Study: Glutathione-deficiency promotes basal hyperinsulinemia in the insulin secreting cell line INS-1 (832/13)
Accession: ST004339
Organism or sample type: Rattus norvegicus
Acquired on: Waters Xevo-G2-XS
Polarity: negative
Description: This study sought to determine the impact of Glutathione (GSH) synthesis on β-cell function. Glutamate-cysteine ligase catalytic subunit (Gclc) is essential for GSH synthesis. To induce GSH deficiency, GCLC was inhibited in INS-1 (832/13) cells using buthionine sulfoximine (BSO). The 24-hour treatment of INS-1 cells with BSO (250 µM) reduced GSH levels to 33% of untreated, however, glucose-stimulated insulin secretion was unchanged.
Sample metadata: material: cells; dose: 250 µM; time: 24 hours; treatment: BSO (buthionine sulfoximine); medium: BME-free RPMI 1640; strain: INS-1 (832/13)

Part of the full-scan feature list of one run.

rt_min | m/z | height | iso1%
6.03 | 375.154 | 6.3e3 | -
6.03 | 258.069 | 6.2e3 | -
6.03 | 292.071 | 5.2e3 | -
6.03 | 257.096 | 9.8e3 | -
6.03 | 1087.424 | 6.6e3 | 39
6.03 | 942.319 | 5.3e3 | -
6.04 | 417.163 | 7.9e3 | -
6.04 | 253.009 | 7.5e3 | -
6.04 | 450.091 | 6.1e3 | -
6.04 | 236.076 | 5.2e4 | -
6.04 | 537.204 | 3.3e4 | 18
6.04 | 218.067 | 1.0e4 | 11
6.05 | 195.050 | 6.6e4 | 6
6.05 | 448.154 | 4.9e4 | -
6.05 | 280.406 | 2.4e4 | -
6.05 | 116.034 | 1.3e4 | 5
6.05 | 463.153 | 4.6e4 | 16
6.05 | 407.129 | 4.3e4 | 15
6.06 | 328.112 | 3.8e4 | 13
6.06 | 373.122 | 3.0e4 | -
6.06 | 362.106 | 1.7e4 | 22
6.06 | 301.102 | 1.5e4 | -
6.06 | 421.144 | 7.3e3 | 20
6.06 | 583.195 | 3.7e4 | 20
6.06 | 337.114 | 9.0e3 | -
6.06 | 251.097 | 7.0e3 | -
6.08 | 493.164 | 1.3e4 | -
6.08 | 457.154 | 1.2e4 | 23
6.08 | 469.155 | 6.4e3 | -
6.08 | 255.232 | 5.9e3 | -
6.08 | 403.131 | 5.4e3 | -
6.09 | 540.184 | 8.9e3 | -
6.09 | 399.141 | 1.8e4 | -
6.10 | 399.146 | 1.9e4 | -
6.10 | 396.116 | 2.7e4 | 17
6.10 | 418.186 | 2.4e4 | -
6.10 | 446.193 | 1.2e4 | -
6.10 | 173.092 | 1.1e4 | -
6.10 | 476.185 | 5.7e3 | 27
6.11 | 408.161 | 1.2e4 | 22
6.11 | 365.081 | 1.3e4 | 15
6.11 | 608.792 | 1.1e4 | 65
6.13 | 154.946 | 1.1e4 | -
6.13 | 307.113 | 9.7e3 | -
6.13 | 196.994 | 7.1e3 | 16
6.14 | 270.066 | 5.4e4 | 9
6.14 | 172.957 | 1.8e4 | -
6.14 | 286.061 | 6.2e3 | -
6.14 | 333.060 | 5.7e3 | -
6.14 | 230.040 | 5.4e3 | -
6.15 | 182.022 | 1.6e4 | 6
6.15 | 374.086 | 8.8e3 | -
6.15 | 286.058 | 6.5e3 | -
6.15 | 239.078 | 6.3e4 | 8
6.15 | 161.045 | 2.4e4 | -
6.15 | 225.061 | 9.3e3 | -
6.15 | 506.136 | 9.2e3 | -
6.15 | 322.070 | 7.3e3 | -
6.15 | 479.118 | 6.9e3 | -
6.15 | 681.241 | 6.6e3 | 36
6.15 | 221.013 | 6.3e3 | -
6.16 | 367.107 | 2.4e4 | -
6.16 | 366.112 | 7.7e3 | -
6.17 | 258.108 | 7.3e3 | -
6.17 | 658.198 | 5.5e4 | 19
6.17 | 382.099 | 1.4e4 | -
6.17 | 391.099 | 1.1e4 | 19
6.17 | 555.180 | 1.0e4 | -
6.17 | 597.191 | 9.6e3 | -
6.17 | 397.101 | 6.4e3 | -
6.18 | 517.142 | 2.4e4 | 16
6.18 | 615.190 | 1.7e4 | 21
6.18 | 427.109 | 1.6e4 | -
6.18 | 556.167 | 1.0e4 | 45
6.19 | 214.316 | 6.4e4 | -
6.19 | 495.158 | 1.4e4 | -
6.20 | 418.102 | 2.7e4 | 13
6.20 | 140.011 | 2.5e4 | -
6.20 | 903.170 | 1.7e4 | 35
6.20 | 508.141 | 8.0e3 | -
6.20 | 281.027 | 6.9e3 | -
6.20 | 78.957 | 4.7e4 | -
6.20 | 1162.205 | 4.0e4 | 27
6.20 | 152.995 | 3.8e4 | -
6.20 | 296.051 | 2.9e4 | 8
6.20 | 451.300 | 1.9e4 | -
6.20 | 442.170 | 1.6e4 | -
6.20 | 621.221 | 6.1e3 | 41
6.20 | 467.061 | 5.2e3 | -
6.21 | 719.259 | 5.7e3 | 37
6.21 | 648.220 | 5.2e3 | -
6.21 | 227.115 | 8.0e3 | -
6.22 | 474.127 | 3.6e4 | 15
6.22 | 299.025 | 3.2e4 | 7
6.22 | 431.584 | 1.0e4 | 43
6.22 | 406.151 | 6.5e3 | 27
6.23 | 511.214 | 3.3e4 | 19
6.23 | 427.109 | 1.2e4 | -
6.23 | 382.100 | 1.0e4 | 24
6.23 | 484.143 | 8.7e3 | 20
6.23 | 391.098 | 8.6e3 | -
6.23 | 274.177 | 4.8e4 | 12
6.23 | 909.380 | 2.9e4 | 43
6.23 | 454.182 | 1.8e4 | 46
6.23 | 507.102 | 1.7e4 | 18
6.23 | 270.063 | 1.6e4 | -
6.23 | 931.365 | 1.0e4 | 47
6.23 | 255.232 | 5.9e3 | -
6.24 | 154.946 | 1.1e4 | -
6.24 | 94.979 | 9.5e3 | -
6.24 | 359.153 | 8.8e3 | -
6.24 | 196.994 | 7.1e3 | -
6.24 | 240.130 | 5.4e3 | -
6.25 | 376.101 | 4.3e4 | 15
6.25 | 256.060 | 9.6e3 | -
6.25 | 473.114 | 9.4e3 | -
6.25 | 436.229 | 7.9e3 | 22
6.25 | 322.070 | 7.4e3 | -
6.26 | 117.017 | 5.6e4 | -
6.26 | 121.031 | 1.6e4 | -
6.26 | 496.154 | 9.4e3 | -
6.26 | 321.055 | 8.9e3 | -
6.26 | 326.090 | 7.0e3 | -
6.27 | 236.076 | 2.8e4 | -
6.27 | 116.034 | 2.2e4 | -
6.27 | 495.145 | 1.3e4 | -
6.27 | 318.080 | 9.1e3 | -
6.28 | 255.232 | 5.8e3 | -
6.29 | 566.191 | 1.5e4 | -
6.29 | 628.333 | 5.9e3 | 25
6.29 | 302.060 | 5.6e3 | -
6.29 | 568.205 | 8.1e4 | 8
6.29 | 567.201 | 4.6e4 | -
6.29 | 470.191 | 7.8e3 | 38
6.29 | 477.160 | 6.6e3 | -
6.29 | 346.161 | 5.3e3 | -
6.30 | 508.218 | 1.0e4 | -
6.30 | 441.164 | 9.6e3 | -
6.30 | 520.218 | 9.3e3 | -
6.30 | 507.213 | 6.1e3 | -
6.30 | 440.163 | 5.5e3 | -
6.30 | 519.218 | 5.4e3 | -
6.30 | 427.146 | 5.4e3 | -
6.30 | 498.214 | 5.0e4 | -
6.30 | 188.055 | 4.4e4 | 9
6.30 | 589.237 | 3.3e4 | -
6.30 | 391.123 | 2.0e4 | -
6.30 | 385.133 | 2.0e4 | -
6.30 | 390.120 | 1.3e4 | -
6.30 | 414.138 | 1.3e4 | -
6.30 | 497.208 | 1.1e4 | -
6.30 | 313.112 | 8.0e3 | -
6.30 | 588.233 | 7.2e3 | -
6.30 | 229.082 | 6.7e3 | -
6.30 | 170.044 | 5.9e3 | -
6.30 | 239.090 | 5.9e3 | -
6.30 | 519.212 | 5.4e3 | -
6.31 | 352.146 | 7.2e4 | -
6.31 | 415.142 | 6.1e4 | -
6.31 | 399.154 | 4.7e4 | -
6.31 | 388.121 | 3.8e4 | -
6.31 | 411.164 | 3.5e4 | -
6.31 | 457.155 | 2.7e4 | -
6.31 | 398.150 | 2.5e4 | -
6.31 | 571.240 | 2.0e4 | 13
6.31 | 351.142 | 1.7e4 | -
6.31 | 259.093 | 1.2e4 | -
6.31 | 570.235 | 1.1e4 | -
6.31 | 458.190 | 1.1e4 | -
6.31 | 387.121 | 1.1e4 | -
6.31 | 289.103 | 7.6e3 | -
6.31 | 397.147 | 6.6e3 | -
6.31 | 413.378 | 5.5e3 | -
6.31 | 308.118 | 4.0e4 | 17
6.31 | 127.050 | 2.5e4 | -
6.31 | 387.117 | 1.1e4 | -
6.31 | 530.212 | 7.0e3 | 13
6.31 | 247.093 | 6.9e3 | -
6.32 | 500.205 | 2.4e4 | -
6.32 | 637.219 | 1.4e4 | -
6.32 | 620.241 | 7.3e3 | 16
6.32 | 596.191 | 2.8e4 | 23
6.32 | 506.159 | 2.0e4 | 20
6.32 | 386.119 | 1.5e4 | -
6.32 | 348.090 | 9.4e3 | 31
6.32 | 314.096 | 9.1e3 | -
6.33 | 555.165 | 2.0e4 | 23
6.33 | 222.098 | 1.7e4 | 10
6.33 | 435.128 | 9.5e3 | -
6.33 | 434.141 | 8.6e3 | -
6.33 | 465.131 | 7.1e3 | -
6.33 | 344.108 | 7.9e3 | -
6.33 | 345.092 | 5.5e3 | -
6.33 | 301.072 | 5.3e3 | -
6.35 | 376.101 | 1.9e4 | -
6.35 | 293.098 | 1.5e4 | 16
6.35 | 642.246 | 1.1e4 | 18
6.35 | 641.245 | 9.4e3 | -
6.35 | 324.094 | 9.0e3 | -
6.35 | 504.183 | 8.1e3 | 29
